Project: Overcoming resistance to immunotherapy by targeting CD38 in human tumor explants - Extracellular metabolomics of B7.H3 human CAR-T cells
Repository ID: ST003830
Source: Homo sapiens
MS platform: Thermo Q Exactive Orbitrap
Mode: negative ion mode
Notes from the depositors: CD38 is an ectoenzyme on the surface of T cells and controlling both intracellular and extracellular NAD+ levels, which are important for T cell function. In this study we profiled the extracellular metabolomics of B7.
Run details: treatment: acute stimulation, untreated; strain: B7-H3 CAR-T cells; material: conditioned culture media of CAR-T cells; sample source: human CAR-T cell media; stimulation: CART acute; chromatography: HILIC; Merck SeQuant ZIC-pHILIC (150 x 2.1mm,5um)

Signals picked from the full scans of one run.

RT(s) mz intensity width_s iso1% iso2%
562 126.056 5.6e5 68 - -
562 257.077 4.5e5 14 - -
562 271.003 3.8e5 9 - -
562 329.078 3.7e5 7 - -
562 460.108 3.5e5 6 - -
562 91.022 3.3e5 502 - -
562 188.019 3.1e5 16 - -
562 128.040 3.0e5 6 - -
562 342.067 2.6e5 8 - -
562 391.102 2.5e5 7 - -
564 299.097 2.6e6 8 12 -
564 175.015 1.6e6 5 - -
564 208.985 6.3e5 14 - -
564 130.998 6.1e5 36 - -
564 341.072 5.6e5 13 - -
564 203.067 5.3e5 9 - -
564 467.147 4.2e5 7 - -
564 162.056 3.6e5 23 - -
564 372.970 2.9e5 8 - -
564 124.988 2.7e5 11 - -
564 390.048 2.6e5 8 - -
565 348.062 8.1e5 9 - -
565 323.072 8.0e5 6 - -
565 371.083 8.0e5 17 - -
565 175.008 3.1e5 13 - -
565 242.012 3.0e5 8 - -
565 318.051 3.0e5 9 - -
565 117.036 2.8e5 8 - -
566 300.039 1.2e6 9 - -
566 319.047 1.1e6 11 - -
566 174.961 7.6e5 8 - -
566 111.020 7.1e5 14 - -
566 374.053 6.8e5 11 - -
566 305.062 5.6e5 8 - -
566 189.004 5.5e5 13 - -
566 442.119 3.8e5 8 - -
566 174.998 3.8e5 6 - -
566 278.042 3.5e5 8 - -
566 307.030 3.4e5 18 - -
566 450.105 3.3e5 7 - -
566 169.002 3.1e5 10 - -
566 195.077 2.8e5 40 - -
567 95.025 1.2e6 9 - -
567 346.046 9.9e5 9 - -
567 343.076 9.6e5 9 - -
567 335.042 9.4e5 11 - -
567 357.026 6.1e5 11 - -
567 200.024 4.4e5 10 - -
567 345.026 4.4e5 10 - -
567 355.979 3.1e5 14 - -
567 325.041 3.1e5 15 - -
567 321.013 2.8e5 7 - -
567 443.078 2.8e5 14 - -
568 316.035 2.6e6 10 - -
568 339.056 2.2e6 13 20 -
568 201.021 1.9e6 10 - -
568 329.060 1.6e6 9 15 -
568 373.038 1.6e6 9 - -
568 285.081 1.5e6 8 - -
568 278.001 1.1e6 10 - -
568 309.080 9.3e5 25 14 -
568 253.001 8.5e5 17 - -
568 322.021 7.1e5 8 - -
568 132.043 7.0e5 11 - -
568 365.035 5.9e5 10 - -
568 393.048 4.7e5 18 - -
568 391.051 4.1e5 9 - -
568 377.053 3.3e5 11 - -
568 164.035 2.9e5 11 - -
568 125.900 2.9e5 10 - -
568 157.014 2.8e5 15 - -
568 334.045 2.8e5 8 - -
569 153.028 2.0e6 9 - -
569 108.045 7.9e5 41 - -
569 437.019 6.5e5 9 - -
569 222.042 6.0e5 14 - -
569 123.902 5.9e5 47 - -
569 278.051 4.8e5 14 - -
569 117.036 3.8e5 8 - -
569 350.049 3.0e5 8 - -
569 131.090 2.9e5 13 - -
569 157.050 2.8e5 21 - -
569 429.047 2.6e5 9 - -
570 175.031 2.0e6 10 - -
570 452.095 1.3e6 14 22 -
570 309.046 8.6e5 18 - -
570 356.975 8.2e5 18 - -
570 349.041 7.6e5 17 - -
570 197.006 6.4e5 9 - -
570 123.056 4.8e5 43 - -
570 372.030 4.3e5 9 - -
570 174.998 4.0e5 5 - -
570 366.067 3.7e5 22 - -
570 323.028 3.4e5 13 - -
570 178.072 2.8e5 8 - -
570 96.985 2.7e5 21 - -
570 347.025 2.6e5 17 - -
572 337.077 6.0e5 10 - -
572 432.923 4.2e5 16 - -
572 163.112 3.7e5 76 - -
